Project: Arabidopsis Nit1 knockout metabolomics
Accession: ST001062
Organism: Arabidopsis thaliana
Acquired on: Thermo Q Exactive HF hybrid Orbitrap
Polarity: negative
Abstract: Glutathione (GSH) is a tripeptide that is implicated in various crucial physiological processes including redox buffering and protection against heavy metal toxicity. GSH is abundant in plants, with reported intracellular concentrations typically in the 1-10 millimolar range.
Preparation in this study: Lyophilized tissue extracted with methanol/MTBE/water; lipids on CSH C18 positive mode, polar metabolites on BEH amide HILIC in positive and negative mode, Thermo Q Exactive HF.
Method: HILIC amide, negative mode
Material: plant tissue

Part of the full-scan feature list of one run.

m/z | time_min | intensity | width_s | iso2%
201.051 | 9.28 | 4.1e5 | 7 | -
263.018 | 9.28 | 3.8e5 | 9 | -
273.025 | 9.29 | 4.4e5 | 13 | -
398.026 | 9.29 | 3.4e5 | 6 | -
293.045 | 9.29 | 2.4e6 | 2 | 5
369.085 | 9.29 | 3.2e5 | 5 | -
308.099 | 9.30 | 1.5e6 | 8 | -
252.039 | 9.30 | 1.4e6 | 4 | -
88.039 | 9.30 | 6.1e5 | 12 | -
149.008 | 9.30 | 4.1e5 | 6 | -
219.062 | 9.30 | 2.8e5 | 2 | -
115.003 | 9.31 | 2.1e6 | 6 | -
128.034 | 9.31 | 2.1e6 | 53 | -
203.067 | 9.31 | 1.4e6 | 2 | -
300.049 | 9.31 | 1.0e6 | 6 | -
135.048 | 9.31 | 1.0e6 | 6 | -
275.089 | 9.31 | 6.9e5 | 2 | -
185.056 | 9.31 | 3.8e5 | 2 | -
301.044 | 9.31 | 3.7e5 | 2 | -
217.057 | 9.31 | 3.4e5 | 3 | -
276.988 | 9.32 | 5.9e5 | 5 | -
91.002 | 9.33 | 1.9e6 | 9 | -
101.023 | 9.33 | 9.5e5 | 7 | -
112.984 | 9.34 | 4.5e5 | 14 | -
105.018 | 9.34 | 3.1e5 | 6 | -
221.030 | 9.36 | 7.9e5 | 3 | -
231.931 | 9.36 | 6.2e5 | 7 | -
223.046 | 9.36 | 4.2e5 | 6 | -
202.035 | 9.36 | 3.6e5 | 6 | -
154.974 | 9.36 | 3.1e5 | 2 | -
439.086 | 9.36 | 3.4e6 | 2 | -
341.109 | 9.36 | 3.3e6 | 3 | 3
507.157 | 9.37 | 7.4e5 | 2 | -
474.147 | 9.37 | 3.7e5 | 2 | -
496.179 | 9.38 | 2.0e6 | 2 | -
149.045 | 9.39 | 3.7e6 | 5 | -
179.055 | 9.39 | 3.4e6 | 5 | -
209.066 | 9.39 | 1.6e6 | 5 | -
271.081 | 9.39 | 1.6e6 | 4 | -
515.221 | 9.39 | 9.7e5 | 2 | -
154.998 | 9.39 | 7.6e5 | 6 | -
105.018 | 9.39 | 7.4e5 | 5 | -
129.018 | 9.39 | 5.3e5 | 11 | -
445.193 | 9.39 | 4.7e5 | 5 | -
328.174 | 9.39 | 4.3e5 | 3 | -
172.480 | 9.39 | 3.7e5 | 2 | -
232.167 | 9.39 | 3.7e5 | 2 | -
278.172 | 9.39 | 3.5e5 | 3 | -
369.198 | 9.39 | 3.3e5 | 5 | -
393.222 | 9.39 | 4.3e6 | 3 | -
156.077 | 9.39 | 3.9e6 | 4 | -
567.334 | 9.39 | 3.8e6 | 3 | -
91.002 | 9.39 | 1.9e6 | 5 | -
695.441 | 9.39 | 1.8e6 | 3 | -
410.212 | 9.39 | 1.3e6 | 4 | -
356.171 | 9.39 | 4.6e5 | 4 | -
173.731 | 9.39 | 4.1e5 | 3 | -
282.066 | 9.39 | 3.9e5 | 3 | -
170.354 | 9.39 | 3.7e5 | 4 | -
175.920 | 9.39 | 3.7e5 | 3 | -
86.804 | 9.39 | 3.0e5 | 2 | -
172.478 | 9.41 | 3.5e5 | 3 | -
236.100 | 9.42 | 2.3e6 | 4 | -
253.057 | 9.42 | 1.3e6 | 4 | -
163.060 | 9.42 | 1.1e6 | 6 | -
135.048 | 9.42 | 9.2e5 | 5 | -
188.056 | 9.42 | 5.4e5 | 6 | -
241.092 | 9.42 | 4.2e5 | 9 | -
498.147 | 9.42 | 4.1e5 | 3 | -
165.047 | 9.42 | 3.5e5 | 4 | -
180.059 | 9.42 | 3.2e5 | 5 | -
133.050 | 9.42 | 3.0e5 | 4 | -
584.324 | 9.42 | 1.5e6 | 5 | -
167.044 | 9.42 | 6.5e5 | 5 | -
619.306 | 9.42 | 4.5e5 | 5 | -
165.000 | 9.42 | 3.6e5 | 5 | -
194.999 | 9.42 | 3.3e5 | 5 | -
235.046 | 9.42 | 3.0e5 | 16 | -
216.135 | 9.43 | 4.1e5 | 2 | -
259.023 | 9.44 | 3.8e6 | 3 | -
355.089 | 9.44 | 7.2e5 | 2 | -
146.965 | 9.44 | 6.0e5 | 2 | -
165.079 | 9.44 | 2.9e5 | 3 | -
241.012 | 9.46 | 1.4e6 | 2 | -
677.275 | 9.46 | 1.0e6 | 2 | 8
669.211 | 9.46 | 1.5e6 | 2 | -
503.162 | 9.46 | 7.4e5 | 2 | -
601.140 | 9.46 | 6.2e5 | 3 | -
699.221 | 9.46 | 4.8e5 | 2 | -
637.183 | 9.46 | 4.2e5 | 2 | -
411.210 | 9.46 | 4.1e5 | 4 | -
636.200 | 9.46 | 4.0e5 | 2 | -
62.907 | 9.46 | 3.7e5 | 2 | -
273.038 | 9.47 | 9.2e5 | 2 | -
91.002 | 9.48 | 2.0e6 | 6 | -
274.105 | 9.49 | 1.4e6 | 2 | -
299.096 | 9.49 | 3.4e5 | 6 | -
282.065 | 9.49 | 5.2e5 | 2 | -
334.126 | 9.51 | 5.5e5 | 2 | -
217.991 | 9.52 | 4.1e5 | 7 | -
254.015 | 9.52 | 4.0e5 | 15 | -
159.964 | 9.52 | 3.7e5 | 6 | -
321.094 | 9.52 | 3.0e5 | 4 | -
250.018 | 9.53 | 5.3e5 | 6 | -
247.057 | 9.53 | 5.2e5 | 3 | -
201.088 | 9.53 | 3.7e5 | 2 | -
146.965 | 9.54 | 4.4e6 | 4 | -
147.029 | 9.54 | 2.6e6 | 9 | -
91.002 | 9.54 | 1.8e6 | 3 | -
134.017 | 9.54 | 1.7e6 | 13 | -
151.006 | 9.54 | 1.1e6 | 4 | -
135.048 | 9.54 | 7.0e5 | 6 | -
175.024 | 9.54 | 7.0e5 | 11 | -
105.018 | 9.54 | 6.3e5 | 3 | -
89.023 | 9.54 | 6.1e5 | 16 | -
174.040 | 9.54 | 5.0e5 | 13 | -
71.012 | 9.54 | 3.9e5 | 21 | -
115.003 | 9.55 | 2.7e6 | 13 | -
258.039 | 9.55 | 1.8e6 | 2 | -
135.029 | 9.55 | 1.8e6 | 4 | -
294.083 | 9.55 | 1.3e6 | 5 | -
101.023 | 9.55 | 1.0e6 | 5 | -
223.046 | 9.55 | 6.6e5 | 15 | -
271.105 | 9.55 | 5.6e5 | 4 | -
351.141 | 9.55 | 5.1e5 | 2 | -
259.057 | 9.55 | 3.3e5 | 8 | -
352.997 | 9.57 | 1.7e6 | 3 | 57
291.084 | 9.57 | 6.9e5 | 2 | -
356.992 | 9.57 | 6.8e5 | 2 | -
259.023 | 9.57 | 2.4e6 | 5 | -
151.006 | 9.57 | 9.0e5 | 5 | -
242.078 | 9.57 | 3.3e5 | 3 | -
133.017 | 9.58 | 3.0e5 | 9 | -
289.033 | 9.59 | 9.0e5 | 4 | -
202.119 | 9.60 | 3.7e5 | 3 | -
260.089 | 9.61 | 6.0e5 | 4 | -
91.002 | 9.61 | 1.9e6 | 22 | -
135.029 | 9.61 | 9.0e5 | 3 | -
422.088 | 9.61 | 5.9e5 | 2 | -
459.136 | 9.61 | 5.5e5 | 2 | -
201.135 | 9.61 | 3.4e5 | 5 | -
337.173 | 9.61 | 3.3e5 | 6 | -
291.168 | 9.61 | 2.8e5 | 5 | -
112.984 | 9.62 | 5.1e5 | 12 | -
101.023 | 9.64 | 7.7e5 | 4 | -
387.115 | 9.65 | 3.7e6 | 2 | 3
341.109 | 9.65 | 1.4e6 | 2 | 4
439.086 | 9.65 | 6.7e5 | 2 | -
357.104 | 9.65 | 5.8e5 | 8 | 2
507.157 | 9.65 | 4.1e5 | 2 | -
342.088 | 9.66 | 3.6e5 | 3 | -
540.054 | 9.68 | 2.9e5 | 3 | -
662.103 | 9.68 | 4.7e5 | 3 | -
135.029 | 9.69 | 1.0e6 | 3 | -
325.078 | 9.69 | 3.5e5 | 13 | -
288.084 | 9.69 | 2.9e5 | 5 | -
418.084 | 9.70 | 3.0e5 | 4 | -
112.985 | 9.71 | 4.2e5 | 4 | -
357.000 | 9.72 | 4.2e5 | 4 | -
221.030 | 9.72 | 4.5e6 | 8 | 2
519.053 | 9.72 | 1.5e6 | 3 | 4
96.968 | 9.72 | 1.4e6 | 8 | -
135.029 | 9.72 | 1.3e6 | 3 | -
101.023 | 9.72 | 1.0e6 | 20 | -
129.018 | 9.72 | 9.9e5 | 4 | -
335.158 | 9.72 | 8.7e5 | 5 | -
134.017 | 9.72 | 8.1e5 | 5 | -
203.019 | 9.72 | 7.9e5 | 8 | -
275.041 | 9.72 | 7.5e5 | 5 | -
319.031 | 9.72 | 4.9e5 | 5 | -
322.018 | 9.72 | 4.8e5 | 4 | -
615.119 | 9.72 | 4.7e5 | 3 | 9
231.932 | 9.72 | 3.9e5 | 25 | -
500.102 | 9.73 | 9.0e5 | 2 | 9
275.125 | 9.73 | 5.5e5 | 2 | -
355.088 | 9.74 | 2.0e6 | 5 | 2
302.147 | 9.75 | 3.6e5 | 2 | -
593.090 | 9.76 | 4.3e5 | 2 | -
667.127 | 9.76 | 3.0e5 | 2 | -
447.004 | 9.76 | 5.0e5 | 2 | -
114.932 | 9.77 | 1.5e6 | 2 | -
334.975 | 9.77 | 8.2e5 | 2 | -
197.914 | 9.78 | 2.8e5 | 2 | -
147.029 | 9.80 | 1.0e6 | 8 | -
132.029 | 9.80 | 9.8e5 | 6 | -
134.017 | 9.80 | 8.0e5 | 4 | -
269.055 | 9.80 | 1.6e6 | 3 | 2
643.174 | 9.81 | 5.6e5 | 3 | 8
209.030 | 9.82 | 2.4e6 | 5 | 2
261.073 | 9.82 | 1.4e6 | 11 | 2
146.965 | 9.82 | 1.3e6 | 4 | -
606.076 | 9.83 | 7.5e5 | 2 | 5
96.968 | 9.84 | 1.1e6 | 5 | -
260.125 | 9.84 | 3.9e5 | 2 | -
289.116 | 9.84 | 9.0e5 | 2 | -
132.029 | 9.84 | 8.6e5 | 2 | -
184.985 | 9.84 | 3.6e5 | 4 | -
112.936 | 9.85 | 1.9e6 | 2 | -
176.916 | 9.87 | 4.5e6 | 4 | -
97.958 | 9.87 | 3.5e6 | 4 | -
79.956 | 9.87 | 7.4e5 | 3 | -
178.912 | 9.87 | 3.9e5 | 4 | -
232.883 | 9.89 | 5.1e5 | 6 | -
198.927 | 9.89 | 4.9e5 | 4 | -
98.136 | 9.89 | 4.6e5 | 4 | -
95.803 | 9.89 | 4.4e5 | 4 | -
191.643 | 9.89 | 3.7e5 | 4 | -
198.295 | 9.89 | 3.3e5 | 4 | -
314.877 | 9.90 | 5.8e5 | 6 | -
198.918 | 9.90 | 5.3e5 | 5 | -
259.840 | 9.90 | 4.4e5 | 4 | -
97.222 | 9.90 | 3.9e5 | 4 | -
96.697 | 9.91 | 3.8e5 | 4 | -
216.909 | 9.92 | 3.8e6 | 6 | -
218.905 | 9.92 | 3.5e5 | 6 | -
535.037 | 9.92 | 3.2e5 | 2 | -
336.859 | 9.92 | 3.5e5 | 6 | -
330.842 | 9.92 | 3.1e5 | 5 | -
282.953 | 9.95 | 5.4e5 | 5 | -
89.023 | 9.95 | 3.0e5 | 5 | -
165.040 | 9.95 | 3.1e6 | 2 | -
314.864 | 9.95 | 7.9e5 | 1 | -
195.050 | 9.95 | 5.7e5 | 3 | -
115.002 | 9.95 | 5.6e5 | 2 | -
147.029 | 9.95 | 4.7e5 | 2 | -
221.030 | 9.95 | 3.7e5 | 3 | -
184.985 | 9.95 | 3.6e5 | 4 | -
149.045 | 9.95 | 3.5e5 | 2 | -
209.030 | 9.95 | 3.3e5 | 3 | -
91.002 | 9.96 | 1.9e6 | 3 | -
191.019 | 9.96 | 1.2e6 | 2 | -
174.937 | 9.96 | 3.4e5 | 1 | -
132.029 | 9.96 | 2.9e5 | 12 | -
96.968 | 9.97 | 5.5e5 | 5 | -
565.049 | 9.98 | 2.3e6 | 2 | 6
278.916 | 9.98 | 3.4e5 | 5 | -
164.934 | 9.98 | 1.0e6 | 4 | 12
418.043 | 9.98 | 9.4e5 | 4 | -
210.940 | 9.98 | 4.1e5 | 4 | -
100.932 | 9.98 | 3.9e5 | 4 | -
115.988 | 9.99 | 7.4e5 | 4 | -
70.997 | 9.99 | 4.0e5 | 4 | 13
130.983 | 10.00 | 3.9e6 | 3 | 15
386.940 | 10.00 | 1.1e6 | 3 | 42
324.105 | 10.00 | 9.7e5 | 2 | 13
131.978 | 10.00 | 2.8e5 | 4 | -
284.125 | 10.00 | 5.6e5 | 3 | -
262.930 | 10.00 | 3.6e5 | 4 | -
165.939 | 10.02 | 4.2e5 | 6 | 45
148.968 | 10.03 | 3.6e5 | 7 | 16
279.921 | 10.04 | 3.1e5 | 6 | 74
425.081 | 10.04 | 4.5e5 | 3 | -
96.968 | 10.06 | 5.5e5 | 4 | -
182.929 | 10.07 | 8.9e5 | 5 | 42
240.902 | 10.07 | 4.4e5 | 3 | -
214.880 | 10.07 | 7.2e5 | 3 | -
241.899 | 10.07 | 5.3e5 | 3 | -
243.899 | 10.07 | 3.7e5 | 3 | -
213.883 | 10.07 | 3.4e5 | 3 | -
187.860 | 10.07 | 3.4e5 | 3 | -
165.040 | 10.10 | 4.1e6 | 4 | 1
611.146 | 10.10 | 3.0e6 | 3 | 10
195.050 | 10.10 | 2.0e6 | 3 | -
191.019 | 10.10 | 1.3e6 | 3 | 2
275.041 | 10.10 | 9.7e5 | 3 | -
261.073 | 10.10 | 4.7e5 | 8 | -
221.030 | 10.10 | 4.5e5 | 3 | -
130.983 | 10.10 | 4.4e5 | 4 | -
115.003 | 10.10 | 4.3e5 | 3 | -
179.055 | 10.10 | 4.1e5 | 13 | -
343.995 | 10.10 | 4.1e5 | 4 | -
132.029 | 10.10 | 4.1e5 | 4 | -
293.052 | 10.10 | 3.4e5 | 3 | -
149.045 | 10.10 | 3.2e5 | 12 | -
633.114 | 10.10 | 3.1e5 | 3 | 29
209.030 | 10.11 | 4.5e5 | 3 | 12
319.031 | 10.11 | 3.7e5 | 3 | -
254.015 | 10.13 | 5.6e5 | 17 | -
96.968 | 10.14 | 5.1e5 | 3 | -
96.968 | 10.18 | 5.5e5 | 2 | -
132.029 | 10.19 | 3.3e5 | 4 | -
96.968 | 10.24 | 5.4e5 | 10 | -
112.984 | 10.24 | 5.3e5 | 17 | -
132.029 | 10.25 | 2.8e5 | 5 | -
243.899 | 10.27 | 1.1e6 | 8 | -
245.895 | 10.27 | 4.3e5 | 8 | -
241.899 | 10.28 | 1.7e6 | 8 | -
240.902 | 10.29 | 6.3e5 | 9 | -
175.024 | 10.29 | 5.5e5 | 2 | -
101.023 | 10.31 | 9.4e5 | 19 | -
96.959 | 10.31 | 6.4e5 | 6 | -
322.917 | 10.32 | 3.8e5 | 8 | 16
304.914 | 10.33 | 1.2e6 | 11 | -
434.872 | 10.33 | 3.4e5 | 8 | -
321.904 | 10.34 | 7.3e5 | 13 | -
178.948 | 10.34 | 4.0e5 | 12 | -
208.936 | 10.37 | 3.0e6 | 11 | -
191.946 | 10.37 | 1.2e6 | 35 | -
146.961 | 10.37 | 6.0e5 | 10 | -
338.895 | 10.37 | 4.4e5 | 18 | -
197.889 | 10.37 | 3.5e5 | 24 | -
96.968 | 10.40 | 4.3e5 | 33 | -
224.909 | 10.55 | 5.0e5 | 135 | -
160.841 | 10.55 | 3.1e5 | 27 | -
162.838 | 10.56 | 3.0e5 | 26 | -
101.023 | 10.57 | 9.3e5 | 20 | -
170.832 | 10.57 | 5.4e5 | 25 | -
168.835 | 10.57 | 3.8e5 | 29 | -
141.867 | 10.57 | 2.8e5 | 33 | -
213.883 | 10.57 | 5.3e5 | 24 | -
133.013 | 10.61 | 5.4e5 | 3 | -
96.959 | 10.63 | 2.8e5 | 5 | -
96.959 | 10.68 | 3.1e5 | 2 | -
189.857 | 10.70 | 1.7e6 | 152 | -
187.860 | 10.70 | 2.8e6 | 152 | -
197.852 | 10.70 | 1.7e6 | 58 | 49
195.855 | 10.70 | 1.5e6 | 58 | -
240.902 | 10.70 | 8.7e5 | 67 | -
201.847 | 10.70 | 3.4e5 | 58 | -
191.855 | 10.70 | 3.1e5 | 143 | -
101.023 | 10.76 | 8.6e5 | 11 | -
101.023 | 10.90 | 8.5e5 | 8 | -
191.019 | 10.99 | 3.7e6 | 86 | 2
133.013 | 10.99 | 1.2e6 | 61 | -
112.984 | 11.01 | 5.8e5 | 18 | 2
96.969 | 11.02 | 3.4e5 | 3 | -
224.871 | 11.07 | 5.1e5 | 83 | -
101.023 | 11.13 | 8.4e5 | 11 | -
168.886 | 11.24 | 1.1e6 | 40 | -
96.968 | 11.34 | 4.0e5 | 9 | -
222.874 | 11.45 | 5.9e5 | 89 | -
168.886 | 11.47 | 1.3e6 | 17 | -
101.023 | 11.47 | 9.1e5 | 8 | -
170.883 | 11.47 | 4.1e5 | 44 | -
146.938 | 11.53 | 4.2e5 | 54 | -
96.968 | 11.54 | 3.7e5 | 5 | -
112.984 | 11.55 | 5.8e5 | 30 | -
206.972 | 11.57 | 5.0e5 | 41 | -
190.928 | 11.58 | 4.7e5 | 96 | -
146.938 | 11.62 | 4.2e5 | 28 | -
168.886 | 11.62 | 1.3e6 | 8 | -
96.969 | 11.62 | 3.1e5 | 2 | -
154.973 | 11.67 | 3.1e5 | 21 | -
180.973 | 11.70 | 1.0e6 | 35 | -
178.977 | 11.71 | 6.8e5 | 39 | -
170.883 | 11.71 | 4.7e5 | 63 | -
242.900 | 11.71 | 4.0e5 | 76 | -
103.919 | 11.71 | 2.9e5 | 2 | -
101.023 | 11.78 | 8.2e5 | 7 | -
212.884 | 11.80 | 6.8e5 | 104 | -
216.877 | 11.81 | 3.4e6 | 107 | -
195.905 | 11.81 | 2.6e6 | 86 | -
168.886 | 11.81 | 1.4e6 | 67 | -
96.968 | 11.85 | 3.3e5 | 9 | -
239.904 | 11.86 | 1.2e6 | 86 | -
103.919 | 11.86 | 2.9e5 | 10 | -
101.023 | 11.96 | 8.5e5 | 33 | -
122.893 | 11.97 | 3.1e5 | 73 | -
103.919 | 11.97 | 2.9e5 | 5 | -
186.897 | 12.00 | 3.0e5 | 107 | -
112.985 | 12.02 | 5.4e5 | 5 | -
146.938 | 12.06 | 2.8e5 | 8 | -
112.984 | 12.14 | 5.4e5 | 3 | -
112.984 | 12.19 | 5.6e5 | 2 | -
112.984 | 12.22 | 5.8e5 | 4 | -
275.997 | 12.22 | 2.8e5 | 122 | -
112.984 | 12.37 | 6.2e5 | 8 | -
101.023 | 12.40 | 7.0e5 | 5 | -
112.985 | 12.40 | 5.5e5 | 4 | -
101.023 | 12.45 | 6.7e5 | 2 | -
101.023 | 12.49 | 8.0e5 | 6 | -
101.023 | 12.64 | 6.3e5 | 2 | -
245.895 | 12.68 | 5.3e5 | 202 | -
128.034 | 12.69 | 1.5e6 | 2 | -
133.013 | 12.69 | 8.0e5 | 3 | -
112.984 | 12.69 | 5.6e5 | 17 | -
101.023 | 12.69 | 6.8e5 | 2 | -
162.939 | 12.81 | 3.5e5 | 18 | -
128.034 | 12.82 | 1.7e6 | 16 | -
133.013 | 12.82 | 9.3e5 | 81 | -
101.023 | 12.82 | 6.8e5 | 6 | -
112.984 | 12.90 | 5.4e5 | 6 | -
91.002 | 12.91 | 2.0e6 | 269 | -
128.034 | 12.94 | 1.8e6 | 21 | -
162.939 | 12.94 | 4.1e5 | 9 | -
101.023 | 12.95 | 6.8e5 | 9 | -
112.985 | 12.98 | 4.6e5 | 3 | -
101.023 | 13.07 | 6.8e5 | 16 | -
162.939 | 13.15 | 4.4e5 | 12 | -
112.984 | 13.26 | 5.0e5 | 9 | -
231.943 | 13.27 | 1.3e6 | 113 | -
243.899 | 13.27 | 1.3e6 | 210 | -
128.034 | 13.29 | 1.7e6 | 17 | -
316.921 | 13.29 | 7.0e5 | 98 | -
101.023 | 13.33 | 5.5e5 | 2 | -
401.899 | 13.36 | 4.4e5 | 92 | -
112.985 | 13.37 | 4.2e5 | 2 | -
112.984 | 13.45 | 4.8e5 | 7 | -
162.939 | 13.48 | 5.5e5 | 15 | -
112.985 | 13.53 | 4.3e5 | 4 | -
